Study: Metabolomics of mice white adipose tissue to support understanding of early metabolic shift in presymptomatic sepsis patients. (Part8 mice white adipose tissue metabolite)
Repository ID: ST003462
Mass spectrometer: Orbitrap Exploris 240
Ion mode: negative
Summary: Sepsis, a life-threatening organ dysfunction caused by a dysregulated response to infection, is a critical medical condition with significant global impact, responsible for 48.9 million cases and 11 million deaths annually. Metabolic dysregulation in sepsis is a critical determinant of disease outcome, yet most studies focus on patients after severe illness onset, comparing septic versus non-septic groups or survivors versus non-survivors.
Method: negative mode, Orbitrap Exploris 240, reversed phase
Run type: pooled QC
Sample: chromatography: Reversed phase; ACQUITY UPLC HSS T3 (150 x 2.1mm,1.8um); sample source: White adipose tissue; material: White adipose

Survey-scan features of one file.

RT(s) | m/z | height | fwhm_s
431 | 151.113 | 5.6e4 | 3
431 | 347.193 | 4.6e4 | 3
432 | 415.235 | 1.1e5 | 3
432 | 504.233 | 5.6e4 | 3
432 | 133.907 | 4.5e4 | 8
433 | 335.111 | 6.5e4 | 3
433 | 102.934 | 4.6e4 | 6
433 | 375.166 | 3.9e4 | 3
435 | 183.005 | 1.5e5 | 3
435 | 167.108 | 7.6e4 | 4
435 | 121.029 | 5.7e4 | 5
435 | 294.982 | 4.3e4 | 3
435 | 175.097 | 3.2e4 | 4
435 | 185.082 | 1.7e5 | 3
436 | 243.124 | 1.1e5 | 4
436 | 249.032 | 1.1e5 | 3
437 | 301.931 | 1.4e5 | 3
437 | 410.896 | 5.4e4 | 3
437 | 247.963 | 5.4e4 | 3
437 | 289.906 | 4.9e4 | 3
437 | 307.968 | 4.4e4 | 3
437 | 281.010 | 4.3e4 | 4
437 | 322.941 | 4.2e4 | 3
437 | 291.903 | 3.8e4 | 3
437 | 329.927 | 1.8e5 | 3
437 | 125.097 | 1.4e5 | 3
437 | 242.038 | 1.2e5 | 3
437 | 287.045 | 1.0e5 | 3
437 | 243.036 | 9.3e4 | 3
437 | 287.023 | 7.9e4 | 3
437 | 209.079 | 7.8e4 | 3
437 | 332.020 | 6.5e4 | 3
437 | 299.096 | 5.5e4 | 4
437 | 102.934 | 5.3e4 | 5
437 | 337.961 | 4.1e4 | 3
437 | 355.010 | 4.1e4 | 3
437 | 305.013 | 3.7e4 | 5
437 | 352.933 | 3.4e4 | 3
438 | 225.008 | 9.0e4 | 4
438 | 277.016 | 4.6e4 | 3
438 | 230.986 | 3.6e4 | 6
439 | 155.071 | 6.1e4 | 3
440 | 348.051 | 1.1e5 | 3
440 | 255.070 | 6.1e4 | 3
440 | 271.166 | 6.1e4 | 3
440 | 338.023 | 6.1e4 | 3
440 | 362.031 | 4.8e4 | 3
441 | 717.395 | 9.4e4 | 3
441 | 145.087 | 7.2e4 | 3
442 | 303.145 | 7.0e4 | 3
442 | 102.934 | 5.2e4 | 6
442 | 375.025 | 3.5e4 | 5
442 | 300.026 | 8.7e4 | 4
442 | 415.954 | 7.6e4 | 3
442 | 301.023 | 5.5e4 | 3
443 | 357.197 | 1.1e5 | 3
443 | 253.051 | 6.4e4 | 3
443 | 371.255 | 6.1e4 | 3
443 | 690.694 | 3.2e4 | 31
444 | 255.062 | 9.7e4 | 3
444 | 199.098 | 5.7e4 | 4
444 | 287.198 | 1.9e5 | 3
444 | 625.430 | 1.6e5 | 3
444 | 225.025 | 1.6e5 | 3
444 | 739.423 | 1.2e5 | 3
444 | 377.929 | 1.0e5 | 3
444 | 671.436 | 1.0e5 | 3
444 | 357.966 | 9.8e4 | 3
444 | 383.966 | 7.6e4 | 3
444 | 661.407 | 7.5e4 | 3
444 | 688.426 | 7.3e4 | 3
444 | 242.038 | 5.2e4 | 3
444 | 243.036 | 4.2e4 | 3
446 | 554.393 | 7.1e4 | 3
447 | 210.077 | 6.1e4 | 3
447 | 265.108 | 4.8e4 | 3
447 | 251.129 | 3.4e4 | 3
448 | 431.030 | 6.5e4 | 4
448 | 102.934 | 5.9e4 | 5
448 | 313.111 | 3.9e4 | 4
448 | 257.140 | 3.3e4 | 17
448 | 403.198 | 4.0e4 | 4
450 | 165.979 | 1.5e5 | 3
450 | 159.103 | 5.0e4 | 3
451 | 168.103 | 6.6e4 | 3
452 | 435.958 | 9.0e4 | 3
452 | 185.118 | 8.5e4 | 3
452 | 269.085 | 5.2e4 | 3
453 | 188.951 | 1.6e5 | 3
453 | 144.962 | 1.3e5 | 3
453 | 190.949 | 1.2e5 | 3
454 | 294.065 | 7.9e4 | 3
454 | 384.861 | 7.8e4 | 98
454 | 389.948 | 4.4e4 | 11
454 | 417.213 | 6.3e4 | 3
456 | 134.987 | 1.7e5 | 3
456 | 345.155 | 9.8e4 | 3
456 | 152.035 | 9.1e4 | 3
456 | 287.150 | 4.9e4 | 3
456 | 133.907 | 5.3e4 | 14
456 | 171.947 | 3.7e4 | 14
457 | 159.103 | 6.2e4 | 3
457 | 102.934 | 5.9e4 | 15
458 | 101.981 | 5.6e4 | 75
458 | 399.977 | 1.4e5 | 10
458 | 221.082 | 9.4e4 | 3
460 | 403.953 | 6.8e4 | 6
460 | 241.145 | 4.2e4 | 8
460 | 210.884 | 3.3e4 | 11
461 | 431.229 | 1.4e5 | 3
461 | 413.191 | 6.6e4 | 3
462 | 373.045 | 5.7e4 | 3
462 | 410.865 | 3.5e4 | 13
462 | 505.049 | 3.2e4 | 3
462 | 395.892 | 3.3e4 | 5
463 | 616.768 | 3.6e4 | 15
463 | 488.779 | 3.4e4 | 16
464 | 199.134 | 1.5e5 | 3
464 | 433.104 | 9.5e4 | 3
464 | 249.113 | 8.6e4 | 4
464 | 423.075 | 8.2e4 | 3
464 | 377.070 | 7.8e4 | 3
464 | 173.118 | 7.3e4 | 7
464 | 440.041 | 5.2e4 | 3
464 | 283.101 | 4.5e4 | 3
464 | 160.976 | 3.8e4 | 10
464 | 281.027 | 1.7e5 | 3
464 | 426.952 | 1.6e5 | 3
464 | 411.979 | 1.5e5 | 3
464 | 299.044 | 1.4e5 | 3
464 | 429.051 | 1.3e5 | 3
464 | 223.028 | 1.2e5 | 3
464 | 315.058 | 1.1e5 | 3
464 | 457.982 | 9.9e4 | 4
464 | 481.962 | 8.2e4 | 3
464 | 368.977 | 5.3e4 | 5
464 | 489.973 | 5.3e4 | 9
464 | 474.781 | 4.7e4 | 71
464 | 248.922 | 3.8e4 | 12
465 | 329.233 | 7.1e4 | 6
465 | 211.134 | 4.9e4 | 3
466 | 416.207 | 1.0e5 | 3
466 | 426.968 | 8.7e4 | 3
466 | 442.167 | 4.1e4 | 15
466 | 265.148 | 4.1e4 | 16
466 | 158.939 | 3.8e4 | 40
466 | 83.931 | 3.2e4 | 15
466 | 130.937 | 9.2e4 | 9
466 | 145.924 | 8.3e4 | 4
466 | 174.926 | 4.0e4 | 15
466 | 327.163 | 3.7e4 | 3
466 | 184.856 | 3.3e4 | 3
467 | 253.145 | 8.5e4 | 3
468 | 449.951 | 1.6e5 | 3
468 | 690.750 | 4.7e4 | 77
468 | 98.907 | 3.7e4 | 14
468 | 257.919 | 4.9e4 | 53
468 | 190.933 | 4.7e4 | 4
468 | 744.784 | 4.5e4 | 28
468 | 489.825 | 4.2e4 | 65
468 | 136.984 | 3.2e4 | 24
469 | 470.838 | 8.2e4 | 81
469 | 688.752 | 6.7e4 | 59
469 | 517.780 | 4.0e4 | 80
469 | 330.827 | 3.1e4 | 23
470 | 377.947 | 2.0e5 | 2
470 | 365.922 | 1.9e5 | 3
470 | 484.915 | 1.8e5 | 2
470 | 447.980 | 1.7e5 | 3
470 | 239.060 | 1.1e5 | 3
470 | 328.956 | 1.1e5 | 2
470 | 102.934 | 9.5e4 | 7
470 | 594.218 | 8.5e4 | 3
470 | 417.961 | 8.5e4 | 3
470 | 223.029 | 7.5e4 | 5
470 | 672.780 | 4.6e4 | 9
470 | 477.778 | 3.2e4 | 54
470 | 338.985 | 1.0e5 | 3
470 | 384.935 | 5.2e4 | 29
470 | 766.696 | 3.4e4 | 27
470 | 475.836 | 3.2e4 | 12
471 | 601.762 | 6.7e4 | 53
471 | 406.847 | 6.2e4 | 77
471 | 147.947 | 4.7e4 | 20
471 | 327.906 | 4.0e4 | 37
471 | 186.934 | 3.6e4 | 30
471 | 398.887 | 3.4e4 | 34
472 | 229.145 | 9.9e4 | 3
472 | 392.894 | 3.5e4 | 13
472 | 256.921 | 3.3e4 | 34
472 | 174.865 | 3.2e4 | 29
472 | 197.963 | 1.4e5 | 77
473 | 248.887 | 1.4e5 | 85
473 | 598.854 | 5.5e4 | 26
473 | 238.858 | 4.5e4 | 67
473 | 278.890 | 3.8e4 | 22
473 | 171.879 | 3.7e4 | 11
473 | 102.957 | 3.3e4 | 69
473 | 146.884 | 3.2e4 | 5
474 | 608.809 | 1.3e5 | 81
474 | 103.920 | 4.5e4 | 67
474 | 598.780 | 3.3e4 | 9
474 | 214.926 | 3.3e4 | 43
474 | 223.901 | 8.3e4 | 23
474 | 315.182 | 7.8e4 | 3
474 | 554.719 | 7.2e4 | 59
474 | 519.778 | 3.8e4 | 25
474 | 295.882 | 3.6e4 | 3
474 | 222.901 | 3.4e4 | 5
474 | 227.901 | 3.4e4 | 9
475 | 459.980 | 1.4e5 | 3
475 | 484.790 | 1.1e5 | 71
475 | 437.241 | 8.2e4 | 3
475 | 449.952 | 5.5e4 | 3
475 | 534.781 | 5.4e4 | 31
475 | 341.179 | 4.8e4 | 5
475 | 690.694 | 4.0e4 | 20
475 | 608.735 | 3.8e4 | 18
476 | 219.951 | 8.3e4 | 18
476 | 241.914 | 6.0e4 | 14
476 | 556.764 | 5.9e4 | 14
476 | 362.941 | 4.5e4 | 77
476 | 556.817 | 4.5e4 | 67
476 | 342.854 | 4.4e4 | 24
476 | 171.947 | 4.3e4 | 26
476 | 276.874 | 3.9e4 | 30
476 | 174.926 | 3.3e4 | 10
476 | 316.875 | 9.5e4 | 46
476 | 294.953 | 5.1e4 | 37
476 | 541.824 | 4.8e4 | 67
476 | 488.808 | 3.6e4 | 45
476 | 822.727 | 3.2e4 | 11
477 | 182.897 | 1.7e5 | 88
477 | 195.874 | 9.3e4 | 70
477 | 275.906 | 8.0e4 | 65
477 | 226.966 | 7.9e4 | 69
477 | 676.797 | 7.9e4 | 77
477 | 624.708 | 4.6e4 | 35
477 | 452.923 | 4.1e4 | 51
477 | 343.893 | 3.9e4 | 22
477 | 348.839 | 3.2e4 | 14
478 | 324.908 | 3.7e4 | 39
478 | 532.789 | 3.2e4 | 30
478 | 418.041 | 1.1e5 | 3
478 | 239.067 | 1.0e5 | 4
478 | 223.134 | 8.4e4 | 3
478 | 475.994 | 5.0e4 | 9
479 | 463.967 | 1.3e5 | 7
479 | 462.805 | 9.7e4 | 90
479 | 180.067 | 8.1e4 | 4
479 | 507.876 | 3.1e4 | 45
480 | 83.931 | 4.0e4 | 16
480 | 407.879 | 3.7e4 | 9
480 | 106.944 | 3.6e4 | 9
480 | 316.948 | 9.7e4 | 85
480 | 435.206 | 8.4e4 | 5
480 | 480.811 | 4.6e4 | 41
480 | 426.829 | 4.1e4 | 59
480 | 654.805 | 3.7e4 | 11
480 | 131.944 | 3.3e4 | 51
480 | 214.880 | 3.3e4 | 16
481 | 312.851 | 1.0e5 | 61
481 | 473.836 | 8.8e4 | 81
481 | 219.951 | 8.6e4 | 10
481 | 530.867 | 6.6e4 | 76
481 | 195.139 | 9.5e4 | 3
481 | 102.933 | 7.5e4 | 7
481 | 152.978 | 3.7e4 | 16
481 | 141.868 | 3.7e4 | 22
481 | 346.863 | 3.4e4 | 17
481 | 355.849 | 3.3e4 | 18
482 | 502.224 | 5.4e4 | 9
482 | 476.831 | 5.4e4 | 39
482 | 386.859 | 3.2e4 | 18
483 | 192.929 | 1.4e5 | 88
483 | 482.790 | 1.4e5 | 81
483 | 686.752 | 1.1e5 | 70
483 | 194.082 | 9.5e4 | 3
483 | 175.962 | 4.2e4 | 21
483 | 243.160 | 1.9e5 | 3
483 | 401.993 | 1.3e5 | 3
483 | 373.953 | 1.2e5 | 4
483 | 421.956 | 1.2e5 | 3
483 | 416.009 | 8.8e4 | 3
483 | 754.740 | 6.8e4 | 70
483 | 127.942 | 3.7e4 | 38
483 | 188.888 | 3.5e4 | 55
483 | 218.952 | 3.4e4 | 20
483 | 165.844 | 3.2e4 | 14
484 | 248.922 | 3.8e4 | 26
484 | 126.905 | 3.1e4 | 33
485 | 224.909 | 4.5e4 | 57
485 | 617.768 | 4.4e4 | 44
485 | 482.166 | 4.0e4 | 9
485 | 204.897 | 3.7e4 | 61
485 | 747.692 | 4.8e4 | 51
485 | 538.826 | 4.1e4 | 57
485 | 602.765 | 3.2e4 | 30
486 | 420.841 | 1.2e5 | 68
486 | 601.323 | 9.0e4 | 3
486 | 487.994 | 8.5e4 | 4
486 | 492.195 | 7.9e4 | 10
486 | 207.968 | 5.5e4 | 55
486 | 184.856 | 3.7e4 | 18
487 | 334.010 | 1.8e5 | 3
487 | 119.908 | 1.8e5 | 22
487 | 344.038 | 1.5e5 | 3
487 | 362.049 | 9.2e4 | 3
487 | 328.904 | 8.5e4 | 76
487 | 369.986 | 7.8e4 | 3
487 | 200.859 | 6.4e4 | 7
487 | 174.926 | 4.7e4 | 3
487 | 544.818 | 4.6e4 | 70
487 | 241.914 | 4.5e4 | 12
487 | 284.878 | 3.6e4 | 28
487 | 418.094 | 3.3e4 | 3
487 | 380.922 | 3.2e4 | 34
487 | 227.165 | 1.3e5 | 5
487 | 338.022 | 9.5e4 | 3
487 | 394.086 | 8.0e4 | 3
487 | 359.032 | 6.0e4 | 3
487 | 404.114 | 5.4e4 | 3
487 | 250.884 | 5.0e4 | 65
487 | 325.997 | 4.4e4 | 3
487 | 309.173 | 3.3e4 | 19
488 | 411.305 | 1.9e5 | 3
488 | 304.908 | 1.2e5 | 82
488 | 457.311 | 1.2e5 | 3
488 | 102.934 | 7.8e4 | 9
488 | 536.805 | 6.3e4 | 57
488 | 610.810 | 5.6e4 | 42
488 | 402.867 | 4.0e4 | 35
488 | 263.866 | 3.8e4 | 34
488 | 305.870 | 3.4e4 | 20
488 | 673.742 | 3.3e4 | 4
489 | 223.901 | 8.8e4 | 20
489 | 191.932 | 6.1e4 | 61
489 | 209.919 | 4.4e4 | 7
489 | 556.720 | 4.3e4 | 81
489 | 147.939 | 3.8e4 | 59
489 | 124.891 | 3.2e4 | 5
489 | 608.736 | 3.2e4 | 11
489 | 119.033 | 4.0e4 | 14
489 | 576.862 | 3.3e4 | 6
490 | 404.846 | 1.8e5 | 81
490 | 542.822 | 1.0e5 | 78
490 | 616.769 | 3.6e4 | 11
490 | 203.074 | 3.4e4 | 9
490 | 117.000 | 3.2e4 | 28
491 | 219.950 | 9.1e4 | 5
491 | 624.754 | 4.6e4 | 47
491 | 104.929 | 4.1e4 | 58
491 | 163.978 | 3.7e4 | 34
491 | 305.860 | 3.7e4 | 39
491 | 476.776 | 1.9e5 | 100
491 | 793.691 | 4.0e4 | 37
492 | 511.793 | 6.2e4 | 25
492 | 172.894 | 5.4e4 | 59
492 | 187.873 | 3.4e4 | 8
492 | 174.951 | 3.4e4 | 75
492 | 227.901 | 3.3e4 | 13
493 | 337.861 | 1.0e5 | 80
493 | 148.919 | 6.4e4 | 85
493 | 165.933 | 5.1e4 | 47
493 | 223.951 | 3.5e4 | 11
493 | 355.849 | 3.3e4 | 7
493 | 216.870 | 3.2e4 | 17
493 | 340.854 | 1.1e5 | 82
493 | 526.851 | 5.2e4 | 49
493 | 497.849 | 3.8e4 | 22
493 | 402.851 | 3.6e4 | 8
494 | 456.861 | 1.4e5 | 61
494 | 471.837 | 7.5e4 | 80
494 | 170.910 | 6.0e4 | 48
494 | 358.841 | 5.0e4 | 79
494 | 174.926 | 3.6e4 | 5
494 | 165.844 | 3.4e4 | 14
495 | 533.774 | 8.8e4 | 57
495 | 446.161 | 4.7e4 | 69
495 | 496.790 | 3.8e4 | 40
495 | 162.934 | 3.5e4 | 7
495 | 271.929 | 8.8e4 | 23
495 | 318.798 | 6.0e4 | 23
495 | 100.953 | 4.0e4 | 80
495 | 130.984 | 3.6e4 | 30
495 | 778.712 | 3.3e4 | 10
495 | 251.938 | 3.2e4 | 16
496 | 520.268 | 9.3e4 | 3
496 | 242.887 | 9.1e4 | 60
496 | 529.802 | 7.5e4 | 32
496 | 228.908 | 6.4e4 | 52
496 | 593.795 | 4.8e4 | 64
496 | 158.939 | 4.5e4 | 12
496 | 106.944 | 4.3e4 | 42
496 | 330.899 | 4.0e4 | 46
496 | 83.931 | 3.7e4 | 3
496 | 121.923 | 3.2e4 | 35
497 | 445.977 | 8.2e4 | 3
497 | 458.862 | 5.0e4 | 24
497 | 398.887 | 3.4e4 | 18
